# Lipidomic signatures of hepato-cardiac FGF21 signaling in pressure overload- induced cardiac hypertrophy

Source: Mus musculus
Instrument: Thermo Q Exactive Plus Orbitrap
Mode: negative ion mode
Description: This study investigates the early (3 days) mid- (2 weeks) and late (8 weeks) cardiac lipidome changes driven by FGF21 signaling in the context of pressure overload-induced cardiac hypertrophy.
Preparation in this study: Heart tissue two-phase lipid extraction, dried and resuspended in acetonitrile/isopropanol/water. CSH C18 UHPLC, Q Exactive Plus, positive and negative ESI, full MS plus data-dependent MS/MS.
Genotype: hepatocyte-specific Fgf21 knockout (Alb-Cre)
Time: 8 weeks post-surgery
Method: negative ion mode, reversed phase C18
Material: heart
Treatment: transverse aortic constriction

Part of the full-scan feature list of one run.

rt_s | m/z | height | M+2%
364 | 1027.5089 | 7.1e4 | -
364 | 605.0436 | 6.8e4 | -
364 | 774.5084 | 6.0e4 | -
364 | 427.0213 | 5.9e4 | -
365 | 203.9401 | 3.1e5 | -
365 | 323.0135 | 9.3e4 | -
365 | 816.5382 | 9.2e4 | -
365 | 437.0235 | 9.1e4 | -
365 | 265.0105 | 8.8e4 | -
365 | 371.0154 | 8.4e4 | -
365 | 387.0272 | 7.9e4 | -
365 | 166.0861 | 6.8e4 | -
365 | 257.0049 | 6.4e4 | -
365 | 629.0613 | 6.3e4 | -
365 | 238.9319 | 6.2e4 | -
365 | 816.5553 | 2.3e5 | -
365 | 893.5673 | 1.9e5 | -
365 | 866.5480 | 1.1e5 | -
365 | 250.9947 | 1.1e5 | -
365 | 529.0309 | 7.0e4 | -
365 | 262.9948 | 6.8e4 | -
365 | 615.0464 | 6.3e4 | -
365 | 477.0179 | 5.9e4 | -
366 | 838.5407 | 1.5e5 | -
366 | 221.1289 | 1.1e5 | -
366 | 750.5091 | 9.1e4 | -
366 | 204.9885 | 7.5e4 | -
366 | 875.5650 | 6.6e4 | -
367 | 1026.5081 | 1.3e5 | -
367 | 342.8554 | 9.9e4 | -
367 | 176.9970 | 7.0e4 | -
367 | 625.0497 | 6.0e4 | -
367 | 483.0455 | 6.0e4 | -
368 | 164.8943 | 3.5e5 | -
368 | 772.5308 | 1.2e5 | -
368 | 219.1133 | 1.1e5 | -
368 | 401.0059 | 6.8e4 | -
368 | 320.9979 | 6.7e4 | -
368 | 182.9864 | 6.0e4 | -
369 | 859.5882 | 3.8e5 | 18
369 | 843.5933 | 3.4e5 | 21
369 | 178.8575 | 1.7e5 | -
369 | 746.6112 | 1.3e5 | -
369 | 210.8473 | 1.2e5 | -
369 | 193.9257 | 8.9e4 | -
369 | 341.8577 | 6.5e4 | -
369 | 230.9882 | 6.4e4 | -
370 | 242.9056 | 1.7e5 | -
370 | 814.5405 | 1.4e5 | -
370 | 186.1125 | 1.3e5 | -
370 | 763.6041 | 1.1e5 | -
370 | 279.1715 | 1.0e5 | -
370 | 341.0042 | 8.1e4 | -
370 | 205.8770 | 6.2e4 | -
370 | 235.1448 | 6.0e4 | -
370 | 541.0508 | 5.9e4 | -
371 | 246.8236 | 2.9e5 | -
371 | 839.6192 | 1.1e5 | -
371 | 242.8232 | 1.0e5 | -
371 | 211.8491 | 9.5e4 | -
371 | 245.8242 | 8.6e4 | -
371 | 870.4395 | 6.4e4 | -
372 | 172.0967 | 3.6e5 | -
372 | 937.4549 | 2.6e5 | -
372 | 244.8228 | 1.8e5 | -
372 | 210.8478 | 1.5e5 | -
372 | 856.5127 | 9.7e4 | -
372 | 258.9008 | 8.9e4 | -
372 | 509.0443 | 7.5e4 | -
372 | 245.0041 | 7.1e4 | -
372 | 198.8635 | 6.9e4 | -
372 | 262.9950 | 6.7e4 | -
372 | 723.0486 | 6.1e4 | -
372 | 862.5975 | 5.9e4 | -
372 | 810.5666 | 3.1e5 | -
372 | 934.4555 | 2.7e5 | 60
372 | 759.5191 | 2.5e5 | -
372 | 326.1880 | 2.2e5 | -
372 | 240.8249 | 1.6e5 | -
372 | 336.8562 | 1.6e5 | -
372 | 206.8499 | 1.2e5 | -
372 | 199.8502 | 9.8e4 | -
372 | 161.9124 | 9.5e4 | -
372 | 180.8548 | 8.2e4 | -
372 | 330.8574 | 7.7e4 | -
372 | 204.8781 | 7.4e4 | -
372 | 792.5474 | 6.9e4 | -
372 | 838.5610 | 6.8e4 | -
372 | 214.8458 | 6.6e4 | -
372 | 209.0034 | 6.6e4 | -
372 | 216.8531 | 5.9e4 | -
373 | 180.8584 | 4.1e5 | -
373 | 177.8588 | 3.1e5 | -
373 | 243.8240 | 2.2e5 | -
373 | 212.8485 | 2.1e5 | -
373 | 201.8581 | 1.8e5 | -
373 | 179.8590 | 1.6e5 | -
373 | 182.8555 | 1.5e5 | -
373 | 176.8583 | 1.4e5 | -
373 | 334.8555 | 1.1e5 | -
373 | 248.8256 | 1.0e5 | -
373 | 214.8508 | 9.7e4 | -
373 | 279.1637 | 8.1e4 | -
373 | 201.8791 | 8.0e4 | -
373 | 300.9919 | 6.7e4 | -
373 | 635.0540 | 6.6e4 | -
373 | 710.6508 | 6.5e4 | -
373 | 483.0092 | 6.1e4 | -
374 | 178.8577 | 2.9e5 | -
374 | 174.8598 | 2.8e5 | -
374 | 182.8605 | 2.0e5 | -
374 | 746.6152 | 1.7e5 | -
374 | 209.8490 | 1.5e5 | -
374 | 311.1634 | 1.3e5 | -
374 | 179.8560 | 1.1e5 | -
374 | 333.8565 | 9.2e4 | -
374 | 174.9549 | 8.6e4 | -
374 | 383.0152 | 8.2e4 | -
374 | 832.4237 | 8.1e4 | -
374 | 495.0291 | 7.3e4 | -
374 | 335.8567 | 7.1e4 | -
374 | 327.1806 | 6.6e4 | -
374 | 595.0224 | 6.2e4 | -
374 | 481.3327 | 6.2e4 | -
374 | 651.0487 | 6.0e4 | -
375 | 349.0133 | 1.0e5 | -
375 | 477.0379 | 7.1e4 | -
375 | 234.9995 | 6.9e4 | -
375 | 338.8581 | 6.5e4 | -
376 | 709.6473 | 1.1e5 | -
376 | 653.0451 | 6.7e4 | -
376 | 623.0541 | 6.2e4 | -
376 | 911.4379 | 3.0e5 | -
376 | 789.6957 | 2.5e5 | -
376 | 207.8777 | 9.9e4 | -
376 | 609.0389 | 7.1e4 | -
377 | 790.7018 | 4.2e5 | -
377 | 235.0029 | 1.2e5 | -
377 | 231.9312 | 1.0e5 | -
378 | 780.5184 | 1.8e5 | -
378 | 975.4894 | 1.7e5 | -
378 | 816.5328 | 1.4e5 | -
378 | 413.0257 | 1.1e5 | -
379 | 767.5422 | 2.8e5 | -
379 | 879.4323 | 2.5e5 | -
379 | 861.4430 | 1.5e5 | -
379 | 940.5376 | 1.2e5 | -
379 | 862.5533 | 1.1e5 | -
379 | 285.0001 | 9.0e4 | -
380 | 445.0319 | 8.3e4 | -
380 | 491.0166 | 6.2e4 | -
381 | 761.8181 | 1.2e5 | -
381 | 340.2033 | 1.2e5 | -
382 | 806.5350 | 2.9e5 | -
382 | 910.4391 | 2.0e5 | -
382 | 255.2327 | 1.7e5 | -
382 | 327.2332 | 1.1e5 | -
382 | 796.5288 | 1.0e5 | -
383 | 878.4291 | 4.2e5 | -
383 | 860.4396 | 3.7e5 | -
383 | 830.4965 | 1.6e5 | -
383 | 483.0082 | 9.9e4 | -
383 | 525.0186 | 8.4e4 | -
383 | 307.0025 | 6.9e4 | -
384 | 218.9879 | 1.3e5 | -
384 | 214.8505 | 1.2e5 | -
384 | 273.0166 | 8.6e4 | -
384 | 252.9940 | 7.5e4 | -
384 | 179.8558 | 7.5e4 | -
384 | 221.8781 | 6.6e4 | -
385 | 843.5511 | 1.9e5 | -
385 | 849.5486 | 1.5e5 | -
385 | 242.9055 | 8.5e4 | -
385 | 363.0291 | 7.8e4 | -
385 | 339.0087 | 7.8e4 | -
386 | 204.9394 | 2.3e5 | -
386 | 447.0274 | 9.9e4 | -
386 | 463.0225 | 8.8e4 | -
386 | 846.4381 | 8.7e4 | -
387 | 818.5347 | 2.0e5 | -
387 | 176.8578 | 1.8e5 | -
387 | 1001.5061 | 1.3e5 | -
387 | 192.9883 | 9.4e4 | -
387 | 219.1131 | 7.6e4 | -
387 | 726.6458 | 7.3e4 | -
387 | 623.0542 | 6.6e4 | -
387 | 843.5930 | 2.2e5 | -
387 | 792.5548 | 2.0e5 | -
387 | 786.5663 | 1.6e5 | -
387 | 966.5542 | 9.3e4 | -
387 | 842.5469 | 8.9e4 | -
387 | 211.8491 | 8.2e4 | -
387 | 533.0428 | 8.1e4 | -
389 | 180.8583 | 3.7e5 | -
389 | 860.5905 | 1.9e5 | -
389 | 580.4948 | 1.7e5 | -
389 | 210.8476 | 1.5e5 | -
389 | 709.6470 | 1.3e5 | -
389 | 201.8581 | 1.0e5 | -
389 | 399.0101 | 9.9e4 | -
389 | 413.0257 | 8.2e4 | -
389 | 245.8239 | 8.2e4 | -
389 | 401.0060 | 6.8e4 | -
390 | 182.8554 | 1.5e5 | -
390 | 170.9862 | 1.4e5 | -
390 | 180.8547 | 1.4e5 | -
390 | 174.9548 | 1.0e5 | -
390 | 220.9836 | 7.7e4 | -
390 | 279.1714 | 7.3e4 | -
390 | 937.4533 | 3.3e5 | 29
390 | 206.8498 | 1.5e5 | -
390 | 246.8234 | 1.5e5 | -
390 | 210.8477 | 1.3e5 | -
390 | 355.0205 | 1.1e5 | -
390 | 659.0362 | 7.3e4 | -
390 | 367.0037 | 7.2e4 | -
390 | 214.8456 | 6.6e4 | -
390 | 230.9875 | 6.3e4 | -
390 | 649.0315 | 6.1e4 | -
391 | 904.4442 | 4.3e5 | -
391 | 886.4550 | 2.7e5 | -
391 | 936.4555 | 1.8e5 | -
391 | 176.8580 | 1.1e5 | -
391 | 231.9310 | 9.5e4 | -
391 | 561.0373 | 9.1e4 | -
391 | 593.0436 | 7.6e4 | -
391 | 291.0073 | 7.5e4 | -
391 | 481.0132 | 7.2e4 | -
391 | 212.9971 | 7.0e4 | -
392 | 925.3992 | 3.5e5 | 40
392 | 856.5112 | 1.3e5 | -
392 | 527.0345 | 1.3e5 | -
392 | 299.0157 | 9.2e4 | -
392 | 832.5508 | 8.8e4 | -
392 | 655.0400 | 8.1e4 | -
392 | 789.2509 | 7.9e4 | -
392 | 731.6228 | 7.3e4 | -
392 | 515.0155 | 6.2e4 | -
393 | 923.3993 | 3.0e5 | -
393 | 919.4007 | 1.9e5 | -
393 | 845.4492 | 1.2e5 | -
393 | 267.0097 | 1.1e5 | -
393 | 281.2485 | 8.7e4 | -
393 | 317.0067 | 8.4e4 | -
394 | 477.0378 | 9.9e4 | -
395 | 922.4006 | 2.7e5 | -
395 | 983.4957 | 1.3e5 | -
395 | 311.1635 | 1.3e5 | -
395 | 551.0335 | 9.2e4 | -
395 | 331.0225 | 8.9e4 | -
396 | 774.5460 | 4.2e5 | -
396 | 948.5433 | 1.4e5 | -
396 | 351.0088 | 1.0e5 | -
396 | 431.0165 | 8.8e4 | -
396 | 381.0195 | 8.1e4 | -
396 | 982.4976 | 7.2e4 | -
396 | 356.9994 | 6.3e4 | -
396 | 323.0137 | 1.1e5 | -
396 | 164.9957 | 8.4e4 | -
396 | 485.0249 | 7.0e4 | -
397 | 279.2330 | 1.2e5 | -
398 | 916.5389 | 2.5e5 | -
398 | 819.5524 | 1.9e5 | -
398 | 793.5373 | 1.3e5 | -
398 | 870.5476 | 1.2e5 | -
398 | 230.9311 | 8.9e4 | -
398 | 433.0121 | 8.0e4 | -
399 | 201.9399 | 3.5e5 | -
399 | 806.5733 | 2.6e5 | -
399 | 951.4907 | 2.2e5 | 30
399 | 341.0041 | 9.4e4 | -
399 | 367.0037 | 8.5e4 | -
399 | 159.0551 | 7.9e4 | -
399 | 219.0044 | 7.3e4 | -
399 | 195.0065 | 6.2e4 | -
399 | 571.0410 | 6.1e4 | -
399 | 852.4751 | 5.9e4 | -
400 | 950.4914 | 1.3e5 | -
400 | 164.8879 | 1.3e5 | -
400 | 202.9928 | 1.0e5 | -
400 | 233.9302 | 1.0e5 | -
400 | 337.0297 | 1.0e5 | -
400 | 230.9870 | 7.3e4 | -
400 | 367.0207 | 7.3e4 | -
400 | 465.0179 | 7.2e4 | -
400 | 455.0147 | 7.2e4 | -
400 | 253.1193 | 6.5e4 | -
400 | 537.0179 | 7.8e4 | -
400 | 447.0272 | 7.0e4 | -
400 | 869.5386 | 6.7e4 | -
400 | 160.8876 | 5.9e4 | -
401 | 246.9997 | 9.0e4 | -
401 | 361.0121 | 7.4e4 | -
401 | 234.9291 | 6.9e4 | -
401 | 308.9979 | 6.6e4 | -
401 | 300.9918 | 6.0e4 | -
402 | 198.9409 | 3.4e5 | -
402 | 812.5366 | 2.0e5 | -
402 | 688.4927 | 1.1e5 | -
402 | 696.4983 | 1.1e5 | -
402 | 415.0213 | 1.0e5 | -
402 | 186.9977 | 9.2e4 | -
402 | 383.0155 | 8.6e4 | -
402 | 369.0361 | 6.8e4 | -
402 | 222.9994 | 6.4e4 | -
402 | 196.8780 | 6.2e4 | -
402 | 174.0760 | 6.2e4 | -
402 | 245.0039 | 6.0e4 | -
403 | 547.0215 | 7.8e4 | -
403 | 265.0106 | 6.4e4 | -
404 | 355.0202 | 9.4e4 | -
405 | 206.9416 | 1.9e5 | -
405 | 708.4981 | 1.0e5 | -
405 | 615.0466 | 7.7e4 | -
405 | 483.0455 | 6.8e4 | -
405 | 200.9392 | 2.1e5 | -
405 | 259.0009 | 9.4e4 | -
405 | 333.0184 | 7.4e4 | -
405 | 501.0363 | 6.8e4 | -
405 | 581.0439 | 6.7e4 | -
405 | 768.5338 | 6.0e4 | -
405 | 475.0220 | 6.0e4 | -
405 | 513.0191 | 6.0e4 | -
406 | 822.5666 | 9.9e4 | -
406 | 896.5642 | 7.2e4 | -
406 | 948.4707 | 1.4e5 | -
406 | 769.5588 | 9.9e4 | -
406 | 529.0308 | 7.7e4 | -
406 | 230.9881 | 6.6e4 | -
406 | 321.0179 | 6.5e4 | -
407 | 800.5600 | 7.2e4 | -
407 | 469.0298 | 7.1e4 | -
407 | 533.0424 | 6.2e4 | -
407 | 805.5038 | 6.1e4 | -
407 | 171.0063 | 6.1e4 | -
408 | 845.5669 | 1.5e5 | -
408 | 881.5665 | 7.0e4 | -
409 | 838.4337 | 3.5e5 | 18
409 | 768.5563 | 1.8e5 | -
409 | 916.3898 | 1.4e5 | -
409 | 874.5612 | 1.2e5 | -
409 | 914.3897 | 1.1e5 | -
409 | 854.4292 | 8.0e4 | -
409 | 886.4392 | 7.6e4 | -
409 | 307.0021 | 6.1e4 | -
409 | 887.4374 | 2.0e5 | -
409 | 977.5065 | 1.4e5 | -
409 | 976.5076 | 1.1e5 | -
409 | 373.0111 | 9.4e4 | -
409 | 241.0101 | 9.1e4 | -
409 | 639.0287 | 7.6e4 | -
409 | 579.0280 | 7.5e4 | -
409 | 913.3899 | 6.9e4 | -
409 | 519.0269 | 6.8e4 | -
409 | 176.9970 | 6.2e4 | -
409 | 661.0316 | 5.9e4 | -
410 | 942.5542 | 1.2e5 | -
410 | 824.5465 | 7.7e4 | -
410 | 231.0046 | 6.1e4 | -
410 | 257.0050 | 6.0e4 | -
411 | 158.8918 | 3.1e5 | -
411 | 233.0038 | 9.3e4 | -
411 | 875.5646 | 7.0e4 | -
411 | 679.0591 | 6.5e4 | -
411 | 182.9864 | 6.1e4 | -
411 | 507.0279 | 5.9e4 | -
412 | 734.5141 | 7.5e4 | -
412 | 218.1292 | 6.1e4 | -
412 | 315.0077 | 6.0e4 | -
412 | 200.9971 | 9.6e4 | -
412 | 904.6081 | 6.8e4 | -
413 | 291.0073 | 9.3e4 | -
413 | 172.8886 | 7.1e4 | -
413 | 235.1448 | 6.1e4 | -
414 | 890.5927 | 2.4e5 | -
414 | 203.9401 | 1.9e5 | -
414 | 221.1289 | 1.2e5 | -
414 | 840.5941 | 7.7e4 | -
414 | 229.0088 | 7.7e4 | -
414 | 176.8865 | 7.7e4 | -
415 | 162.8872 | 8.4e4 | -
415 | 742.6325 | 8.4e4 | -
415 | 236.9952 | 7.0e4 | -
415 | 202.9388 | 4.2e5 | -
415 | 159.8836 | 2.7e5 | -
415 | 776.5604 | 1.7e5 | -
415 | 985.5118 | 1.4e5 | -
415 | 777.5488 | 1.3e5 | -
415 | 250.9947 | 8.9e4 | -
415 | 204.9885 | 8.7e4 | -
415 | 234.9995 | 8.0e4 | -
415 | 371.0151 | 7.6e4 | -
415 | 487.0207 | 6.7e4 | -
415 | 597.0188 | 6.1e4 | -
415 | 541.0309 | 6.0e4 | -
416 | 186.8870 | 2.3e5 | -
416 | 792.5570 | 2.1e5 | -
416 | 762.6012 | 2.0e5 | -
416 | 746.6151 | 1.8e5 | -
416 | 405.0171 | 9.6e4 | -
